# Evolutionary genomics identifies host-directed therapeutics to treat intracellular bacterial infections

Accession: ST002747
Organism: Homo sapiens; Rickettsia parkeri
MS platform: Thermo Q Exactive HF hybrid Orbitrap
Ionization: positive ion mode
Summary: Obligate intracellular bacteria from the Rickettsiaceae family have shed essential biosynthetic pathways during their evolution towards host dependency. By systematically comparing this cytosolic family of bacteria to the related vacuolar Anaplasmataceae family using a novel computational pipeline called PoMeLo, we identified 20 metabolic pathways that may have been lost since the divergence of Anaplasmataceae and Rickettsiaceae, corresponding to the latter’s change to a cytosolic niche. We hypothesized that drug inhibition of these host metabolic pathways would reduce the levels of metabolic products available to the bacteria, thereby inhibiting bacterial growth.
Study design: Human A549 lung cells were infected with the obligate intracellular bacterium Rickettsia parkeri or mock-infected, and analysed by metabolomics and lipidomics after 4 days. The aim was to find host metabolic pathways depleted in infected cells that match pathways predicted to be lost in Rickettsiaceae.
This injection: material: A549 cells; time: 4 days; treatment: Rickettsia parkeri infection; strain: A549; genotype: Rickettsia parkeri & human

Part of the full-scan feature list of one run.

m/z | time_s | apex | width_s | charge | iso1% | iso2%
86.135 | 329 | 1.1e6 | 3 | 1 | 12 | -
169.257 | 329 | 2.4e6 | 3 | 1 | 5 | -
68.130 | 329 | 9.0e5 | 5 | - | - | -
84.126 | 329 | 4.8e5 | 2 | - | - | -
100.076 | 330 | 2.0e6 | 2 | - | - | -
66.115 | 330 | 8.9e5 | 5 | - | - | -
154.044 | 330 | 6.7e5 | 11 | - | - | -
155.054 | 330 | 3.4e5 | 10 | - | - | -
304.186 | 330 | 3.0e5 | 3 | - | - | -
104.071 | 330 | 2.5e5 | 12 | - | - | -
86.129 | 330 | 2.5e5 | 5 | - | - | -
122.096 | 330 | 2.3e5 | 35 | - | - | -
141.959 | 330 | 2.5e6 | 43 | - | - | -
127.073 | 330 | 1.1e6 | 7 | - | - | -
454.293 | 330 | 4.7e5 | 7 | 1 | 24 | -
84.081 | 331 | 2.0e6 | 5 | - | - | -
214.101 | 331 | 5.8e5 | 10 | - | - | -
76.076 | 331 | 2.6e6 | 3 | - | - | -
510.392 | 331 | 2.7e5 | 4 | 1 | 27 | -
313.155 | 332 | 5.4e5 | 5 | 1 | 19 | -
508.376 | 332 | 4.7e5 | 4 | 1 | 37 | -
76.076 | 333 | 2.6e6 | 4 | 1 | 3 | -
61.040 | 333 | 1.1e6 | 19 | - | - | -
244.154 | 333 | 4.3e5 | 5 | 1 | 14 | -
495.327 | 333 | 3.6e5 | 5 | - | - | -
175.108 | 333 | 2.1e6 | 7 | 1 | 8 | -
241.227 | 333 | 4.3e5 | 7 | 1 | 23 | -
344.218 | 333 | 2.7e5 | 4 | - | - | -
76.076 | 333 | 1.9e6 | 2 | 1 | 5 | -
440.314 | 333 | 3.6e5 | 8 | - | - | -
77.039 | 333 | 2.8e5 | 2 | - | - | -
152.047 | 334 | 2.1e6 | 10 | - | - | -
259.147 | 334 | 5.5e5 | 6 | 1 | 18 | -
466.329 | 334 | 3.3e5 | 3 | 1 | 22 | -
84.081 | 335 | 1.5e6 | 5 | - | - | -
294.145 | 335 | 2.3e5 | 4 | - | - | -
125.071 | 335 | 3.1e5 | 8 | - | - | -
304.186 | 335 | 2.3e5 | 4 | - | - | -
83.060 | 337 | 1.5e6 | 13 | - | - | -
468.308 | 337 | 1.1e6 | 3 | 1 | 27 | 4
